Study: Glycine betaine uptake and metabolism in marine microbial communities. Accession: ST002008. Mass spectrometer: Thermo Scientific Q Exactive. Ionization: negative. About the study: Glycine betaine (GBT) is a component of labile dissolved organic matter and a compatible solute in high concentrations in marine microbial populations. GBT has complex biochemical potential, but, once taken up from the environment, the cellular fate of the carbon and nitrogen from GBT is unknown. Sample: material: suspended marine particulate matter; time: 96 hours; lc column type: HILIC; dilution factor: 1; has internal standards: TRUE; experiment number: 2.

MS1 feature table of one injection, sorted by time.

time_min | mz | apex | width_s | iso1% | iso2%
17.02 | 119.024 | 1.8e5 | 17 | - | -
17.02 | 274.910 | 1.4e5 | 8 | - | -
17.02 | 116.933 | 1.1e5 | 7 | - | -
17.04 | 215.074 | 1.8e5 | 27 | - | -
17.04 | 101.023 | 1.2e5 | 23 | - | -
17.04 | 161.046 | 1.0e5 | 6 | - | -
17.04 | 210.078 | 9.1e4 | 8 | - | -
17.05 | 61.002 | 7.5e5 | 6 | - | -
17.05 | 165.019 | 1.4e5 | 39 | - | -
17.07 | 272.924 | 1.7e5 | 84 | - | -
17.07 | 214.933 | 9.7e4 | 7 | - | -
17.09 | 120.056 | 4.2e5 | 10 | - | -
17.09 | 90.009 | 2.2e5 | 7 | - | -
17.09 | 160.051 | 1.8e5 | 8 | - | -
17.09 | 265.910 | 1.6e5 | 26 | - | -
17.10 | 108.019 | 1.6e5 | 14 | - | -
17.10 | 256.947 | 1.4e5 | 11 | - | -
17.12 | 60.974 | 1.9e5 | 8 | - | -
17.12 | 203.928 | 1.3e5 | 11 | - | -
17.13 | 94.992 | 1.4e5 | 18 | - | -
17.16 | 60.979 | 2.3e5 | 111 | - | -
17.20 | 72.008 | 1.3e5 | 8 | - | -
17.21 | 166.054 | 1.2e5 | 13 | - | -
17.24 | 60.967 | 7.8e5 | 14 | - | -
17.24 | 61.017 | 3.0e5 | 8 | - | -
17.24 | 214.081 | 1.9e5 | 4 | - | -
17.27 | 60.870 | 7.4e5 | 8 | - | -
17.32 | 60.870 | 5.5e5 | 8 | - | -
17.32 | 92.049 | 1.7e5 | 49 | - | -
17.32 | 80.011 | 1.6e5 | 15 | - | -
17.32 | 249.970 | 1.6e5 | 130 | - | -
17.32 | 157.012 | 1.2e5 | 24 | - | -
17.34 | 149.046 | 3.7e5 | 6 | - | -
17.34 | 198.078 | 1.7e5 | 11 | - | -
17.35 | 163.062 | 8.5e5 | 4 | - | -
17.35 | 131.035 | 8.4e5 | 4 | - | -
17.35 | 120.056 | 7.7e5 | 4 | - | -
17.35 | 82.029 | 7.1e5 | 5 | - | -
17.35 | 134.035 | 7.0e5 | 4 | - | -
17.35 | 157.051 | 6.8e5 | 5 | - | -
17.35 | 66.009 | 6.8e5 | 5 | - | -
17.35 | 130.040 | 6.7e5 | 4 | - | -
17.35 | 124.051 | 6.3e5 | 4 | - | -
17.35 | 123.055 | 6.0e5 | 4 | - | -
17.35 | 175.062 | 6.0e5 | 4 | - | -
17.35 | 121.051 | 5.9e5 | 9 | - | -
17.35 | 81.045 | 5.8e5 | 5 | - | -
17.35 | 107.024 | 5.5e5 | 4 | - | -
17.35 | 186.078 | 5.5e5 | 4 | - | -
17.35 | 171.067 | 5.4e5 | 4 | - | -
17.35 | 82.040 | 5.4e5 | 6 | - | -
17.35 | 118.040 | 5.2e5 | 4 | - | -
17.35 | 95.024 | 5.2e5 | 8 | - | -
17.35 | 189.077 | 5.1e5 | 6 | - | -
17.35 | 150.066 | 5.1e5 | 4 | - | -
17.35 | 133.051 | 4.9e5 | 5 | - | -
17.35 | 111.055 | 4.9e5 | 5 | - | -
17.35 | 159.067 | 4.3e5 | 5 | - | -
17.35 | 162.066 | 4.0e5 | 4 | - | -
17.35 | 125.035 | 3.8e5 | 8 | - | -
17.35 | 90.009 | 3.8e5 | 6 | - | -
17.35 | 99.019 | 3.6e5 | 9 | - | -
17.35 | 108.019 | 3.5e5 | 7 | - | -
17.35 | 161.046 | 3.3e5 | 6 | - | -
17.35 | 93.008 | 3.2e5 | 6 | - | -
17.35 | 172.062 | 3.1e5 | 5 | - | -
17.35 | 138.066 | 3.0e5 | 9 | - | -
17.35 | 187.062 | 3.0e5 | 5 | - | -
17.35 | 160.051 | 2.9e5 | 6 | - | -
17.35 | 177.078 | 2.9e5 | 9 | - | -
17.35 | 152.046 | 2.9e5 | 6 | - | -
17.35 | 111.019 | 2.8e5 | 6 | - | -
17.35 | 164.046 | 2.6e5 | 6 | - | -
17.35 | 137.035 | 2.5e5 | 6 | - | -
17.35 | 166.061 | 2.4e5 | 6 | - | -
17.35 | 119.024 | 2.2e5 | 9 | - | -
17.35 | 67.029 | 2.1e5 | 6 | - | -
17.35 | 216.089 | 1.9e5 | 8 | - | -
17.35 | 113.034 | 1.8e5 | 7 | - | -
17.35 | 144.056 | 1.7e5 | 10 | - | -
17.35 | 108.056 | 1.6e5 | 6 | - | -
17.35 | 232.924 | 1.5e5 | 8 | - | -
17.35 | 146.035 | 1.5e5 | 11 | - | -
17.35 | 201.078 | 1.4e5 | 6 | - | -
17.35 | 135.055 | 1.4e5 | 6 | - | -
17.38 | 214.933 | 1.5e5 | 39 | - | -
17.40 | 116.933 | 8.6e4 | 15 | - | -
17.46 | 213.073 | 1.6e5 | 22 | - | -
17.48 | 60.870 | 6.4e5 | 8 | - | -
17.48 | 203.928 | 1.5e5 | 15 | - | -
17.49 | 101.023 | 1.7e5 | 34 | - | -
17.49 | 89.023 | 8.7e4 | 7 | - | -
17.54 | 61.017 | 8.7e5 | 6 | - | -
17.54 | 84.008 | 1.9e5 | 48 | - | -
17.55 | 60.967 | 8.1e5 | 7 | - | -
17.55 | 232.924 | 1.4e5 | 11 | - | -
17.57 | 61.017 | 3.9e5 | 7 | - | -
17.57 | 274.909 | 1.8e5 | 12 | - | -
17.60 | 253.903 | 1.4e5 | 13 | - | -
17.63 | 116.933 | 9.4e4 | 12 | - | -
17.65 | 80.916 | 1.0e5 | 8 | - | -
17.66 | 94.992 | 1.8e5 | 63 | - | -
17.68 | 60.967 | 9.0e5 | 8 | - | -
17.68 | 61.036 | 3.4e5 | 65 | - | -
17.68 | 227.960 | 2.4e5 | 44 | - | -
17.70 | 161.046 | 2.1e5 | 12 | - | -
17.70 | 202.073 | 2.0e5 | 23 | - | -
17.70 | 94.029 | 1.3e5 | 13 | - | -
17.70 | 135.055 | 1.2e5 | 8 | - | -
17.71 | 192.972 | 1.5e5 | 12 | - | -
17.73 | 210.059 | 2.5e5 | 38 | - | -
17.73 | 173.046 | 2.4e5 | 8 | - | -
17.73 | 96.969 | 2.0e5 | 22 | - | -
17.73 | 165.077 | 1.2e5 | 8 | - | -
17.74 | 148.051 | 8.7e5 | 10 | - | -
17.74 | 60.870 | 8.2e5 | 8 | - | -
17.74 | 130.040 | 8.1e5 | 4 | - | -
17.74 | 82.029 | 7.9e5 | 4 | - | -
17.74 | 120.056 | 7.6e5 | 7 | - | -
17.74 | 163.062 | 7.5e5 | 8 | - | -
17.74 | 107.024 | 7.3e5 | 5 | - | -
17.74 | 105.045 | 7.1e5 | 4 | - | -
17.74 | 95.024 | 6.8e5 | 8 | - | -
17.74 | 118.040 | 6.3e5 | 5 | - | -
17.74 | 121.051 | 6.1e5 | 7 | - | -
17.74 | 171.067 | 5.9e5 | 4 | - | -
17.74 | 175.062 | 5.9e5 | 7 | - | -
17.74 | 150.066 | 5.8e5 | 7 | - | -
17.74 | 149.046 | 5.6e5 | 7 | - | -
17.74 | 65.997 | 5.5e5 | 7 | - | -
17.74 | 110.035 | 5.3e5 | 6 | - | -
17.74 | 157.051 | 5.1e5 | 10 | - | -
17.74 | 123.055 | 5.0e5 | 12 | - | -
17.74 | 108.019 | 5.0e5 | 15 | - | -
17.74 | 90.009 | 4.9e5 | 12 | - | -
17.74 | 124.051 | 4.9e5 | 4 | - | -
17.74 | 125.035 | 4.8e5 | 8 | - | -
17.74 | 121.040 | 4.1e5 | 12 | - | -
17.74 | 93.008 | 4.0e5 | 9 | - | -
17.74 | 160.051 | 3.6e5 | 6 | - | -
17.74 | 116.024 | 3.5e5 | 9 | - | -
17.74 | 187.062 | 3.3e5 | 9 | - | -
17.74 | 111.019 | 3.1e5 | 7 | - | -
17.74 | 190.073 | 2.7e5 | 5 | - | -
17.74 | 144.056 | 2.7e5 | 10 | - | -
17.74 | 138.030 | 2.3e5 | 8 | - | -
17.74 | 137.035 | 2.3e5 | 15 | - | -
17.74 | 140.046 | 2.2e5 | 8 | - | -
17.74 | 166.061 | 2.2e5 | 10 | - | -
17.74 | 96.008 | 2.1e5 | 10 | - | -
17.74 | 146.035 | 2.0e5 | 9 | - | -
17.74 | 119.024 | 1.9e5 | 11 | - | -
17.74 | 123.019 | 1.9e5 | 13 | - | -
17.74 | 146.071 | 1.8e5 | 7 | - | -
17.74 | 133.040 | 1.7e5 | 9 | - | -
17.74 | 216.089 | 1.6e5 | 11 | - | -
17.74 | 108.056 | 1.5e5 | 9 | - | -
17.74 | 134.071 | 1.5e5 | 7 | - | -
17.74 | 96.056 | 1.3e5 | 7 | - | -
17.76 | 113.035 | 1.5e5 | 8 | - | -
17.79 | 89.023 | 1.4e5 | 21 | - | -
17.82 | 88.003 | 1.1e5 | 17 | - | -
17.84 | 60.974 | 2.1e5 | 22 | - | -
17.84 | 213.073 | 1.6e5 | 7 | - | -
17.85 | 72.008 | 1.2e5 | 7 | - | -
17.87 | 61.027 | 2.9e5 | 38 | - | -
17.88 | 257.921 | 9.2e4 | 7 | - | -
17.88 | 232.924 | 8.5e4 | 5 | - | -
17.91 | 246.930 | 1.3e5 | 19 | - | -
17.93 | 80.011 | 1.6e5 | 10 | - | -
17.93 | 133.984 | 1.3e5 | 8 | - | -
17.95 | 61.017 | 5.3e5 | 14 | - | -
17.96 | 265.910 | 1.4e5 | 9 | - | -
17.96 | 112.998 | 1.4e5 | 27 | - | -
17.98 | 61.017 | 9.1e5 | 7 | - | -
17.98 | 60.967 | 8.6e5 | 7 | - | -
17.98 | 134.981 | 1.9e5 | 132 | - | -
17.98 | 256.947 | 1.6e5 | 85 | - | -
17.98 | 116.933 | 1.1e5 | 5 | - | -
17.99 | 61.004 | 3.0e5 | 9 | - | -
17.99 | 88.003 | 1.4e5 | 16 | - | -
17.99 | 222.915 | 1.0e5 | 11 | - | -
18.01 | 61.001 | 8.9e5 | 6 | - | -
18.04 | 134.035 | 9.0e5 | 5 | - | -
18.04 | 131.035 | 8.6e5 | 5 | - | -
18.04 | 82.040 | 8.0e5 | 4 | - | -
18.04 | 108.019 | 7.4e5 | 6 | - | -
18.04 | 65.997 | 7.2e5 | 11 | - | -
18.04 | 81.045 | 6.5e5 | 5 | - | -
18.04 | 159.067 | 6.3e5 | 4 | - | -
18.04 | 107.024 | 6.2e5 | 4 | - | -
18.04 | 124.051 | 5.8e5 | 9 | - | -
18.04 | 111.055 | 5.8e5 | 5 | - | -
18.04 | 110.035 | 5.6e5 | 10 | - | -
18.04 | 133.051 | 5.1e5 | 9 | - | -
18.04 | 121.040 | 5.1e5 | 4 | - | -
18.04 | 93.008 | 4.8e5 | 6 | - | -
18.04 | 171.067 | 4.6e5 | 13 | - | -
18.04 | 99.019 | 4.4e5 | 4 | - | -
18.04 | 189.078 | 4.4e5 | 6 | - | -
18.04 | 162.066 | 4.2e5 | 4 | - | -
18.04 | 161.046 | 3.8e5 | 12 | - | -
18.04 | 177.078 | 3.6e5 | 11 | - | -
18.04 | 111.019 | 3.3e5 | 5 | - | -
18.04 | 173.046 | 3.0e5 | 6 | - | -
18.04 | 96.008 | 2.9e5 | 8 | - | -
18.04 | 96.056 | 2.5e5 | 9 | - | -
18.04 | 227.962 | 2.4e5 | 16 | - | -
18.04 | 113.034 | 2.2e5 | 15 | - | -
18.04 | 146.071 | 2.2e5 | 14 | - | -
18.04 | 280.906 | 1.7e5 | 69 | - | -
18.06 | 118.040 | 4.3e5 | 8 | - | -
18.06 | 133.984 | 1.5e5 | 77 | - | -
18.06 | 166.054 | 1.1e5 | 7 | - | -
18.07 | 253.902 | 1.2e5 | 8 | - | -
18.12 | 95.024 | 7.0e5 | 8 | - | -
18.12 | 123.055 | 6.4e5 | 4 | - | -
18.12 | 121.051 | 6.3e5 | 13 | - | -
18.12 | 175.062 | 5.6e5 | 6 | - | -
18.12 | 186.078 | 4.7e5 | 5 | - | -
18.12 | 138.066 | 4.6e5 | 5 | - | -
18.12 | 97.040 | 4.4e5 | 4 | - | -
18.12 | 76.987 | 4.2e5 | 5 | - | -
18.12 | 84.019 | 2.6e5 | 9 | - | -
18.12 | 144.056 | 2.5e5 | 14 | - | -
18.12 | 134.071 | 2.4e5 | 3 | - | -
18.12 | 173.083 | 1.9e5 | 7 | - | -
18.12 | 213.073 | 1.8e5 | 17 | - | -
18.12 | 210.078 | 1.6e5 | 11 | - | -
18.12 | 101.034 | 1.1e5 | 9 | - | -
18.12 | 128.034 | 8.3e4 | 8 | - | -
18.13 | 60.957 | 3.3e5 | 34 | - | -
18.15 | 101.023 | 1.6e5 | 11 | - | -
18.15 | 72.008 | 1.5e5 | 9 | - | -
18.18 | 222.930 | 1.1e5 | 9 | - | -
18.18 | 232.924 | 1.1e5 | 11 | - | -
18.20 | 63.999 | 2.0e5 | 4 | - | -
18.20 | 265.910 | 1.4e5 | 8 | - | -
18.21 | 117.018 | 1.5e5 | 11 | - | -
18.26 | 215.074 | 1.6e5 | 68 | - | -
18.27 | 116.024 | 1.8e5 | 7 | - | -
18.27 | 173.046 | 1.7e5 | 5 | - | -
18.27 | 253.903 | 1.5e5 | 13 | - | -
18.29 | 61.009 | 1.8e5 | 38 | - | -
18.29 | 80.011 | 1.4e5 | 27 | - | -
18.32 | 60.870 | 7.4e5 | 4 | - | -
18.32 | 100.003 | 1.0e5 | 8 | - | -
18.34 | 61.027 | 3.2e5 | 22 | - | -
18.35 | 61.037 | 1.4e5 | 8 | - | -
18.35 | 245.914 | 1.1e5 | 7 | - | -
18.40 | 92.024 | 8.3e5 | 7 | - | -
18.40 | 66.009 | 8.3e5 | 6 | - | -
18.40 | 108.019 | 7.3e5 | 5 | - | -
18.40 | 95.024 | 5.0e5 | 9 | - | -
18.40 | 107.024 | 5.0e5 | 9 | - | -
18.40 | 65.997 | 3.9e5 | 8 | - | -
18.40 | 67.029 | 2.4e5 | 6 | - | -
18.40 | 76.003 | 1.8e5 | 6 | - | -
18.40 | 139.050 | 1.7e5 | 8 | - | -
18.40 | 117.019 | 1.5e5 | 7 | - | -
18.40 | 123.473 | 7.6e4 | 7 | - | -
18.42 | 82.029 | 5.0e5 | 10 | - | -
18.42 | 82.040 | 4.9e5 | 6 | - | -
18.42 | 113.034 | 1.6e5 | 12 | - | -
18.43 | 213.073 | 1.7e5 | 8 | - | -
18.45 | 173.083 | 2.6e5 | 20 | - | -
18.45 | 214.081 | 2.0e5 | 12 | - | -
18.45 | 191.057 | 1.9e5 | 17 | - | -
18.45 | 158.046 | 1.5e5 | 11 | - | -
18.45 | 150.030 | 1.5e5 | 18 | - | -
18.45 | 210.078 | 1.4e5 | 13 | - | -
18.45 | 229.084 | 1.1e5 | 11 | - | -
18.45 | 135.067 | 1.1e5 | 11 | - | -
18.46 | 60.980 | 3.5e5 | 6 | - | -
18.46 | 227.959 | 2.3e5 | 26 | - | -
18.46 | 89.023 | 1.0e5 | 15 | - | -
18.48 | 61.114 | 8.2e5 | 21 | - | -
18.48 | 188.954 | 2.2e5 | 21 | - | -
18.49 | 61.027 | 3.5e5 | 20 | - | -
18.49 | 265.910 | 1.9e5 | 29 | - | -
18.49 | 201.078 | 1.9e5 | 17 | - | -
18.49 | 214.933 | 1.4e5 | 22 | - | -
18.49 | 198.955 | 1.1e5 | 9 | - | -
18.52 | 61.010 | 1.9e5 | 14 | - | -
18.52 | 60.973 | 1.4e5 | 8 | - | -
18.52 | 101.023 | 1.4e5 | 21 | - | -
18.54 | 60.979 | 1.6e5 | 7 | - | -
18.54 | 96.008 | 1.2e5 | 11 | - | -
18.57 | 121.040 | 2.8e5 | 6 | - | -
18.57 | 191.093 | 1.2e5 | 9 | - | -
18.57 | 246.930 | 1.0e5 | 6 | - | -
18.57 | 243.100 | 7.6e4 | 8 | - | -
18.59 | 136.051 | 8.1e5 | 7 | - | -
18.59 | 92.024 | 7.9e5 | 8 | - | -
18.59 | 163.062 | 7.9e5 | 4 | - | -
18.59 | 122.035 | 7.8e5 | 7 | - | -
18.59 | 130.040 | 7.5e5 | 4 | - | -
18.59 | 105.045 | 6.9e5 | 4 | - | -
18.59 | 121.051 | 6.7e5 | 8 | - | -
18.59 | 171.067 | 6.5e5 | 5 | - | -
18.59 | 157.051 | 6.3e5 | 7 | - | -
18.59 | 133.051 | 6.3e5 | 6 | - | -
18.59 | 159.067 | 6.2e5 | 4 | - | -
18.59 | 120.056 | 6.2e5 | 14 | - | -
18.59 | 118.040 | 5.9e5 | 8 | - | -
18.59 | 175.062 | 5.3e5 | 7 | - | -
18.59 | 90.009 | 5.1e5 | 7 | - | -
18.59 | 187.062 | 4.4e5 | 9 | - | -
18.59 | 124.051 | 4.4e5 | 11 | - | -
18.59 | 147.067 | 3.9e5 | 5 | - | -
18.59 | 189.078 | 3.8e5 | 4 | - | -
18.59 | 172.062 | 3.8e5 | 11 | - | -
18.59 | 125.035 | 3.7e5 | 8 | - | -
18.59 | 160.051 | 3.5e5 | 25 | - | -
18.59 | 202.073 | 3.4e5 | 13 | - | -
18.59 | 161.046 | 3.0e5 | 10 | - | -
18.59 | 149.046 | 2.9e5 | 10 | - | -
18.59 | 133.040 | 2.8e5 | 6 | - | -
18.59 | 216.089 | 2.8e5 | 4 | - | -
18.59 | 137.035 | 2.7e5 | 6 | - | -
18.59 | 173.046 | 2.7e5 | 12 | - | -
18.59 | 198.078 | 2.6e5 | 29 | - | -
18.59 | 166.061 | 2.4e5 | 12 | - | -
18.59 | 96.969 | 1.8e5 | 44 | - | -
18.59 | 178.062 | 1.7e5 | 12 | - | -
18.59 | 134.071 | 1.5e5 | 8 | - | -
18.59 | 96.056 | 1.3e5 | 12 | - | -
18.60 | 60.967 | 3.5e5 | 6 | - | -
18.60 | 97.040 | 2.3e5 | 9 | - | -
18.65 | 227.962 | 2.2e5 | 17 | - | -
18.65 | 213.073 | 1.5e5 | 21 | - | -
18.65 | 165.019 | 1.1e5 | 11 | - | -
18.66 | 61.002 | 7.9e5 | 3 | - | -
18.66 | 136.051 | 4.3e5 | 6 | - | -
18.66 | 72.008 | 1.5e5 | 8 | - | -
18.68 | 101.034 | 1.7e5 | 21 | - | -
18.68 | 249.970 | 1.5e5 | 69 | - | -
18.71 | 60.957 | 3.3e5 | 16 | - | -
18.73 | 117.018 | 1.5e5 | 7 | - | -
18.74 | 61.017 | 8.0e5 | 7 | - | -
18.74 | 272.924 | 2.0e5 | 106 | - | -
18.76 | 89.023 | 1.2e5 | 9 | - | -
18.77 | 112.998 | 1.2e5 | 7 | - | -
18.79 | 80.916 | 1.1e5 | 22 | - | -
18.81 | 61.027 | 3.5e5 | 17 | - | -
18.81 | 88.003 | 1.0e5 | 9 | - | -
18.82 | 227.958 | 2.2e5 | 34 | - | -
18.82 | 222.915 | 8.3e4 | 11 | - | -
18.84 | 76.003 | 2.3e5 | 8 | - | -
18.84 | 100.039 | 1.8e5 | 40 | - | -
18.84 | 135.944 | 1.6e5 | 56 | - | -
18.84 | 112.985 | 1.3e5 | 18 | - | -
18.84 | 80.011 | 1.2e5 | 11 | - | -
18.87 | 82.029 | 8.4e5 | 8 | - | -
18.87 | 95.024 | 7.4e5 | 7 | - | -
18.87 | 108.019 | 7.1e5 | 5 | - | -
18.87 | 82.040 | 7.1e5 | 10 | - | -
18.87 | 107.024 | 6.8e5 | 8 | - | -
18.87 | 110.035 | 6.5e5 | 6 | - | -
18.87 | 124.051 | 6.4e5 | 10 | - | -
18.87 | 111.055 | 6.4e5 | 6 | - | -
18.87 | 123.055 | 5.9e5 | 8 | - | -
18.87 | 65.997 | 5.4e5 | 8 | - | -
18.87 | 97.040 | 4.9e5 | 6 | - | -
18.87 | 99.019 | 4.1e5 | 8 | - | -
18.87 | 76.987 | 3.6e5 | 8 | - | -
18.87 | 111.019 | 3.2e5 | 6 | - | -
18.87 | 69.008 | 3.1e5 | 10 | - | -
18.87 | 84.019 | 2.4e5 | 9 | - | -
18.87 | 139.050 | 2.1e5 | 9 | - | -
18.87 | 135.030 | 2.0e5 | 7 | - | -
18.87 | 108.056 | 1.9e5 | 7 | - | -
18.87 | 127.050 | 1.6e5 | 8 | - | -
18.87 | 96.056 | 1.6e5 | 9 | - | -
18.87 | 100.003 | 1.5e5 | 21 | - | -
18.87 | 256.911 | 1.5e5 | 12 | - | -
18.87 | 72.992 | 1.4e5 | 6 | - | -
18.87 | 154.061 | 1.3e5 | 7 | - | -
18.88 | 232.924 | 1.6e5 | 7 | - | -
18.90 | 121.051 | 9.0e5 | 8 | - | -
18.90 | 175.062 | 8.3e5 | 8 | - | -
18.90 | 159.067 | 8.3e5 | 10 | - | -
18.90 | 130.040 | 8.2e5 | 8 | - | -
18.90 | 105.045 | 8.1e5 | 9 | - | -
18.90 | 171.067 | 7.7e5 | 8 | - | -
18.90 | 157.051 | 7.4e5 | 8 | - | -
18.90 | 133.051 | 6.6e5 | 7 | - | -
18.90 | 189.078 | 6.5e5 | 6 | - | -
18.90 | 162.066 | 6.3e5 | 7 | - | -
18.90 | 186.078 | 5.7e5 | 6 | - | -
18.90 | 90.009 | 5.4e5 | 5 | - | -
18.90 | 202.073 | 5.3e5 | 8 | - | -
18.90 | 149.046 | 5.2e5 | 10 | - | -
18.90 | 161.046 | 5.1e5 | 8 | - | -
18.90 | 125.035 | 5.0e5 | 8 | - | -
18.90 | 121.040 | 4.8e5 | 5 | - | -
18.90 | 172.062 | 4.7e5 | 6 | - | -
18.90 | 147.067 | 4.5e5 | 9 | - | -
18.90 | 160.051 | 4.4e5 | 7 | - | -
18.90 | 187.062 | 4.4e5 | 5 | - | -
